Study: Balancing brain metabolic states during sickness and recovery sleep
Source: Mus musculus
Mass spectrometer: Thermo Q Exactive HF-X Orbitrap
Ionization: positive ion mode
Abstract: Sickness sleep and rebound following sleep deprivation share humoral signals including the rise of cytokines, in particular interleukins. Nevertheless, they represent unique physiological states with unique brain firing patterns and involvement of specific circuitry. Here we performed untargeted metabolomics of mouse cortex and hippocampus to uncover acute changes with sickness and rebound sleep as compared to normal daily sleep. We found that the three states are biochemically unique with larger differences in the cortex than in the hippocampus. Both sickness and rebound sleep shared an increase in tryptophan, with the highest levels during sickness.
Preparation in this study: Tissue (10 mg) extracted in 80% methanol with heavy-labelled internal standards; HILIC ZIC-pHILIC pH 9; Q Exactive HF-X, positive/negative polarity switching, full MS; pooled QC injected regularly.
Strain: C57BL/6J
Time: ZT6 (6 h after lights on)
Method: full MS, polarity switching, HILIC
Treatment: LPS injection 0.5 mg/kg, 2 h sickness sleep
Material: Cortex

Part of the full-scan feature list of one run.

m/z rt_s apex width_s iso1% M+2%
122.0812 1016 3.0e6 20 - -
135.1016 1017 2.7e6 17 - -
158.9607 1018 2.4e6 29 - -
194.0845 1019 4.7e6 6 - -
217.9977 1019 3.7e6 95 3 -
132.1019 1019 2.5e6 12 - -
176.9735 1019 1.3e6 5 - -
135.1015 1020 2.7e6 10 - -
550.8806 1021 2.8e6 144 - -
726.8454 1021 1.0e6 113 - -
212.0893 1021 4.0e5 29 - -
352.9223 1021 2.9e5 37 - -
176.9668 1023 6.6e5 19 - -
212.0894 1024 4.6e5 15 - -
147.0764 1024 2.5e5 110 - -
280.9935 1025 6.2e5 157 - -
124.0969 1026 2.1e6 10 - -
129.0909 1026 8.6e5 355 - -
119.0855 1026 3.3e5 132 - -
148.0604 1026 2.7e5 166 - -
104.0706 1028 4.7e6 18 - -
122.0812 1028 2.7e6 3 - -
135.1015 1028 2.5e6 5 - -
132.1019 1028 2.2e6 11 - -
98.9842 1028 1.2e6 8 - -
193.9767 1029 2.6e5 77 - -
124.0968 1030 2.2e6 10 - -
176.9669 1030 5.9e5 28 - -
212.0894 1030 4.1e5 18 - -
193.9931 1030 2.4e5 29 - -
212.1193 1032 4.1e5 61 - -
122.0811 1033 2.7e6 9 - -
158.9607 1033 2.5e6 28 - -
176.9738 1033 1.6e6 5 - -
176.9767 1033 5.7e5 7 - -
114.0662 1034 2.2e6 38 - -
194.0020 1036 2.6e5 59 - -
135.1015 1037 2.6e6 9 - -
176.9674 1039 7.0e5 7 - -
212.0893 1039 4.5e5 16 - -
257.9775 1039 3.9e5 133 - -
352.9225 1039 3.4e5 17 - -
122.0811 1041 2.5e6 5 - -
132.1019 1042 2.2e6 10 - -
199.9872 1042 1.1e6 147 - -
98.9841 1042 1.1e6 11 - -
308.0908 1044 7.3e5 151 - -
98.9841 1048 1.2e6 8 - -
132.1019 1050 2.4e6 8 - -
176.9757 1050 8.0e5 125 - -
212.1023 1050 4.8e5 12 - -
194.0041 1050 2.8e5 10 - -
750.7883 1050 2.5e5 65 - -
135.1015 1052 2.7e6 15 - -
176.9669 1052 5.2e5 10 - -
902.8099 1052 4.2e5 85 - -
171.1128 1053 2.9e6 57 - -
122.0811 1053 2.7e6 12 - -
212.0998 1053 6.4e5 6 - -
352.9451 1053 3.6e5 20 - -
176.9748 1054 8.8e5 8 - -
176.9665 1054 7.3e5 14 - -
176.9519 1054 6.7e5 38 - -
212.0893 1054 4.9e5 35 - -
194.0020 1054 3.7e5 20 - -
136.0216 1055 1.4e6 45 - -
352.9224 1055 4.0e5 35 - -
193.9926 1055 2.9e5 62 - -
152.1281 1056 1.6e6 207 - -
98.9841 1056 1.2e6 12 - -
369.9614 1056 8.4e5 147 - -
176.9901 1056 6.5e5 14 - -
196.0020 1056 4.5e5 156 - -
86.0600 1057 1.2e6 11 - -
176.9889 1059 5.5e5 8 - -
352.9477 1059 3.5e5 128 - -
194.0030 1059 3.0e5 152 - -
135.1015 1060 2.7e6 10 - -
124.0968 1060 2.3e6 29 - -
194.0845 1061 4.8e6 11 - -
104.0706 1061 4.3e6 7 - -
114.0662 1061 2.2e6 30 - -
352.8826 1061 2.4e5 89 - -
158.9607 1062 2.7e6 16 - -
880.8262 1063 7.8e5 127 - -
129.1273 1064 3.5e5 176 - -
88.2322 1066 4.3e5 143 - -
104.0706 1068 4.3e6 9 5 -
178.9754 1068 1.1e6 100 - -
353.9381 1068 1.1e6 141 - -
352.9870 1068 2.6e5 126 - -
122.0811 1069 2.7e6 23 - -
86.0600 1069 1.1e6 24 - -
728.8063 1069 6.2e5 127 - -
374.9044 1069 3.1e5 131 - -
193.9936 1069 2.8e5 39 - -
98.9841 1070 1.2e6 17 - -
132.1019 1071 2.3e6 18 - -
177.9745 1071 1.0e6 153 - -
212.1193 1071 4.0e5 43 - -
530.9029 1071 3.3e5 123 - -
704.8624 1074 2.4e6 127 - -
171.1128 1075 3.1e6 18 - -
124.0870 1075 7.8e5 43 - -
132.1019 1077 2.3e6 18 - -
176.9527 1081 6.4e5 76 - -
135.1016 1082 2.8e6 14 - -
176.9667 1083 7.4e5 19 - -
212.0892 1083 5.4e5 28 - -
352.9225 1083 3.8e5 20 - -
213.0947 1085 4.0e5 131 - -
194.0845 1088 5.1e6 26 - -
195.0011 1088 3.9e5 157 - -
114.0662 1089 2.1e6 39 - -
212.0689 1089 3.7e5 89 - -
113.0597 1090 4.2e5 142 - -
88.2331 1091 3.4e5 144 - -
132.1019 1094 2.4e6 5 - -
122.0811 1095 2.6e6 7 - -
176.9670 1095 7.2e5 17 - -
104.0706 1096 4.7e6 35 - -
132.1019 1098 2.3e6 12 - -
136.0216 1099 1.5e6 300 - -
904.7711 1099 4.8e5 105 - -
536.8844 1099 4.5e5 134 - -
552.8443 1104 1.7e6 132 - -
214.0991 1104 4.5e5 166 - -
176.9914 1104 4.0e5 11 - -
132.1019 1107 2.3e6 7 - -
124.0968 1107 2.2e6 19 - -
129.0910 1107 1.1e6 76 - -
135.1015 1108 2.8e6 12 - -
86.0600 1108 1.1e6 25 - -
212.0893 1108 5.0e5 28 - -
176.9903 1109 6.6e5 29 - -
217.1070 1110 2.4e6 260 - -
104.0705 1112 4.2e6 5 - -
98.9842 1113 1.2e6 44 - -
212.0901 1114 4.9e5 9 - -
193.9930 1114 2.5e5 23 - -
132.1019 1115 2.3e6 5 - -
176.9667 1115 7.2e5 25 - -
194.0845 1116 4.9e6 66 - -
104.0705 1116 4.4e6 5 - -
171.1128 1116 3.1e6 126 - -
217.9977 1116 2.8e6 29 - -
259.9662 1116 6.4e5 131 - -
239.1389 1117 3.0e6 207 - -
122.0811 1118 2.6e6 23 6 -
392.9147 1118 2.3e5 119 - -
212.1010 1119 5.4e5 151 - -
176.9762 1121 6.5e5 7 10 -
217.1797 1121 3.3e5 188 - -
115.0753 1122 1.1e6 207 - -
111.0804 1122 4.2e5 292 - -
104.0705 1123 4.1e6 16 - -
135.1015 1123 2.8e6 9 - -
99.0440 1124 2.5e5 52 - -
122.0811 1125 2.3e6 11 - -
176.9676 1126 7.9e5 11 - -
212.0894 1126 5.6e5 36 - -
550.8681 1127 6.2e5 123 - -
352.9230 1127 3.5e5 20 - -
193.9935 1127 2.6e5 9 - -
220.1820 1128 4.2e5 111 - -
160.1332 1128 2.7e5 177 - -
376.8928 1130 1.2e6 92 - -
98.9841 1130 1.1e6 17 - -
352.9477 1130 3.1e5 18 - -
904.7838 1130 2.8e5 29 - -
235.9663 1131 1.6e6 106 - -
354.9390 1131 1.0e6 139 - -
135.1015 1133 2.6e6 5 - -
124.0968 1133 2.1e6 16 - -
212.1029 1133 2.5e5 18 - -
122.0810 1134 2.0e6 7 - -
552.8568 1134 1.4e6 90 - -
728.8218 1134 6.4e5 65 - -
176.9901 1134 5.8e5 17 - -
411.9174 1134 4.0e5 138 - -
86.0600 1135 1.2e6 26 - -
129.0910 1135 1.1e6 43 - -
393.9195 1135 4.0e5 81 - -
529.9023 1135 3.3e5 115 - -
195.1016 1135 2.7e5 108 - -
176.9670 1136 6.7e5 37 - -
193.9927 1136 2.9e5 19 - -
212.0705 1141 3.8e5 18 - -
86.0600 1142 1.1e6 341 - -
574.8389 1142 3.2e5 72 - -
394.8910 1143 8.5e5 148 - -
398.8747 1143 3.2e5 31 - -
98.9842 1144 6.7e5 23 - -
574.8261 1144 4.0e5 36 - -
104.0706 1145 4.5e6 34 - -
119.0396 1145 4.8e5 44 - -
114.0662 1147 2.1e6 126 - -
123.0403 1147 3.4e5 100 - -
122.0811 1148 2.6e6 21 - -
396.8988 1148 5.0e5 22 - -
212.1208 1148 3.6e5 52 - -
271.9748 1148 2.9e5 42 - -
416.8729 1151 3.4e5 22 - -
374.8943 1152 2.9e5 18 - -
122.0812 1153 2.7e6 23 4 -
236.9378 1153 4.4e5 115 - -
253.9643 1153 3.1e5 68 - -
135.0804 1153 2.3e5 197 - -
276.1957 1155 5.3e6 14 - -
223.0636 1155 1.1e6 16 - -
220.9351 1155 9.4e5 19 - -
143.0396 1155 4.9e5 50 - -
201.1485 1155 3.9e5 14 - -
236.9090 1155 3.0e5 21 - -
132.1019 1156 2.8e6 48 - -
161.0961 1156 8.4e5 17 - -
234.1852 1156 6.9e5 14 - -
230.2478 1156 2.5e5 11 - -
254.9483 1158 6.4e5 129 - -
276.9303 1158 5.9e5 22 - -
280.1622 1158 4.4e5 29 - -
211.1693 1158 2.7e5 11 - -
229.1798 1158 2.5e5 14 - -
244.2271 1158 2.3e5 9 - -
327.2528 1159 4.5e6 10 18 -
488.3943 1159 4.3e6 9 25 4
663.4533 1159 1.9e6 7 50 12
247.1805 1159 1.6e6 9 13 -
233.1900 1159 1.5e6 8 15 -
228.1958 1159 1.0e6 13 14 -
277.1989 1159 9.2e5 14 - -
224.2009 1159 9.1e5 8 18 -
228.2322 1159 6.4e5 7 - -
391.2839 1159 6.2e5 21 23 -
680.4798 1159 6.0e5 7 46 -
310.3102 1159 5.4e5 7 - -
419.3152 1159 5.4e5 11 27 -
200.2009 1159 4.8e5 7 - -
447.3464 1159 4.2e5 8 38 -
275.1752 1159 4.1e5 10 - -
282.2789 1159 4.1e5 9 - -
220.1332 1159 3.5e5 13 - -
537.3549 1159 3.5e5 7 - -
284.2946 1159 3.5e5 8 - -
222.1853 1159 3.1e5 8 - -
205.1588 1159 3.1e5 16 - -
256.2634 1159 3.0e5 9 - -
194.1540 1159 2.9e5 9 - -
198.1853 1159 2.7e5 10 - -
321.3149 1159 2.6e5 8 - -
245.2011 1159 2.6e5 13 - -
272.2581 1159 2.6e5 11 - -
179.0703 1159 2.5e5 7 - -
121.0284 1159 2.4e5 39 - -
473.3986 1159 2.4e5 7 - -
647.4585 1160 2.2e6 7 48 10
383.3153 1160 1.9e6 7 20 -
572.4883 1160 1.5e6 7 33 -
250.1801 1160 7.7e5 8 12 -
191.0856 1160 7.0e5 8 - -
249.1960 1160 5.0e5 9 - -
172.1696 1160 4.4e5 11 - -
186.1853 1160 3.2e5 7 - -
210.1853 1160 3.2e5 8 - -
161.0598 1160 3.0e5 8 - -
565.3864 1160 3.0e5 7 - -
521.3810 1160 2.8e5 10 - -
165.1275 1160 2.8e5 8 - -
209.1900 1160 2.5e5 10 - -
177.1274 1160 2.5e5 18 - -
107.0492 1160 2.5e5 11 - -
105.0699 1160 2.4e5 15 - -
490.4250 1160 2.4e5 7 - -
130.9665 1160 2.4e5 30 - -
219.0474 1161 5.3e5 8 - -
236.0739 1161 4.0e5 8 - -
191.1431 1161 2.8e5 8 - -
144.9822 1163 3.2e6 15 3 42
250.9878 1163 1.4e6 7 - -
122.0965 1163 6.5e5 10 - -
268.0142 1163 4.4e5 7 - -
311.1639 1163 2.9e5 10 - -
261.1960 1163 2.6e5 10 - -
135.1016 1165 2.8e6 27 - -
193.0973 1165 2.3e5 8 - -
195.1129 1168 5.7e5 11 - -
128.1070 1172 4.9e6 43 - -
135.1016 1184 3.1e6 76 - -
124.0870 1187 3.3e6 30 - -
202.1801 1187 5.1e5 52 - -
194.0846 1192 2.1e6 32 - -
876.8009 1194 3.6e5 35 63 -
902.8165 1195 1.3e6 35 64 21
124.0870 1196 3.5e6 7 - -
124.0870 1200 3.8e6 6 - -
110.0713 1204 3.2e5 7 - -
112.0869 1204 2.9e5 5 - -
98.0713 1204 2.7e5 5 - -
113.0709 1212 9.0e5 5 - -
98.0713 1212 8.0e5 5 - -
84.0556 1212 4.8e5 5 - -
140.0819 1212 4.7e5 5 - -
99.0553 1212 3.5e5 5 - -
73.0760 1212 3.3e5 6 - -
112.0869 1212 3.0e5 5 - -
87.0553 1212 2.7e5 9 - -
110.0712 1212 2.5e5 5 - -
122.0713 1212 2.4e5 6 - -
97.0760 1212 2.4e5 5 - -
124.0870 1215 4.4e6 8 - -
239.1389 1219 3.0e6 24 - -
124.0870 1225 5.8e6 8 - -
239.1389 1227 3.3e6 7 - -
239.1388 1243 3.8e6 16 - -
125.0709 1243 2.4e6 35 - -
124.0969 1245 1.8e6 8 - -
85.0760 1247 7.1e5 5 - -
114.0662 1251 1.8e6 61 - -
73.0760 1251 3.4e5 5 - -
135.1015 1252 3.0e6 125 - -
149.0233 1258 6.0e6 26 - -
85.0760 1265 1.7e6 5 - -
103.0865 1265 6.0e5 7 - -
110.0713 1265 4.7e5 5 - -
112.0869 1265 4.1e5 5 - -
76.0393 1265 2.6e5 9 - -
122.0712 1265 2.6e5 10 - -
85.0760 1270 1.1e6 5 - -
217.1070 1272 2.5e6 90 - -
194.0845 1274 1.5e6 52 - -
125.0709 1279 3.2e6 49 - -
194.0845 1279 1.5e6 15 - -
85.0760 1279 8.8e5 3 - -
98.0712 1280 8.4e5 5 - -
112.0869 1280 7.3e5 5 - -
110.0712 1280 4.9e5 5 - -
122.0712 1280 4.3e5 5 - -
97.0760 1280 3.6e5 5 - -
136.0869 1280 2.6e5 8 - -
110.0713 1289 7.5e5 6 - -
97.0760 1289 4.5e5 6 - -
137.0821 1289 2.5e5 10 - -
85.0760 1290 8.1e5 5 - -
98.0712 1290 7.7e5 5 - -
112.0869 1290 6.6e5 5 - -
122.0712 1290 4.7e5 6 - -
140.0818 1290 3.5e5 7 - -
104.0705 1299 2.3e6 90 - -
76.0393 1299 2.4e5 7 - -
239.1388 1301 4.7e6 59 - -
194.0845 1301 1.7e6 14 - -
85.0760 1302 1.4e6 7 - -
112.0869 1302 5.9e5 6 - -
110.0713 1302 5.5e5 6 - -
217.1069 1305 2.3e6 56 - -
239.1388 1313 4.6e6 14 - -
171.1127 1314 3.4e6 15 - -
104.0705 1314 2.7e6 17 - -
104.1069 1314 5.5e5 45 - -
85.0760 1320 3.0e6 5 - -
98.0712 1320 9.5e5 8 - -
112.0869 1320 7.6e5 5 - -
110.0712 1320 5.3e5 8 - -
84.0556 1320 5.1e5 8 - -
97.0760 1320 4.1e5 7 - -
122.0712 1320 3.9e5 8 - -
73.0760 1320 3.1e5 5 - -
125.0821 1320 2.5e5 5 - -
85.0760 1330 1.2e6 5 - -
194.0845 1338 2.0e6 38 - -
85.0760 1344 2.9e5 5 - -
239.1388 1345 4.8e6 20 - -
104.0705 1345 2.8e6 32 - -
194.0845 1345 2.2e6 10 - -
194.0845 1355 2.3e6 9 - -
85.0760 1359 5.7e5 6 - -
110.0712 1359 5.6e5 5 - -
112.0869 1359 5.3e5 5 - -
122.0712 1359 4.1e5 5 - -
97.0760 1359 3.1e5 5 - -
171.1127 1361 3.7e6 49 - -
88.0756 1367 5.8e6 6 - -
217.1070 1367 2.1e6 10 - -
239.1388 1368 4.5e6 8 - -
104.0705 1368 3.0e6 17 - -
124.0969 1371 1.9e6 9 - -
98.0712 1372 1.1e6 5 - -
112.0869 1372 9.9e5 5 - -
110.0713 1372 6.4e5 5 - -
85.0760 1372 5.6e5 5 - -
97.0760 1372 4.4e5 5 - -
122.0712 1372 4.3e5 5 - -
103.0866 1372 3.4e5 7 - -
163.0978 1372 2.6e5 14 - -
136.0869 1372 2.6e5 5 - -
85.0760 1376 4.0e5 5 - -
111.0804 1376 2.6e5 114 - -
135.1015 1378 2.7e6 23 - -
239.1388 1379 4.6e6 24 - -
104.0705 1379 3.2e6 24 - -
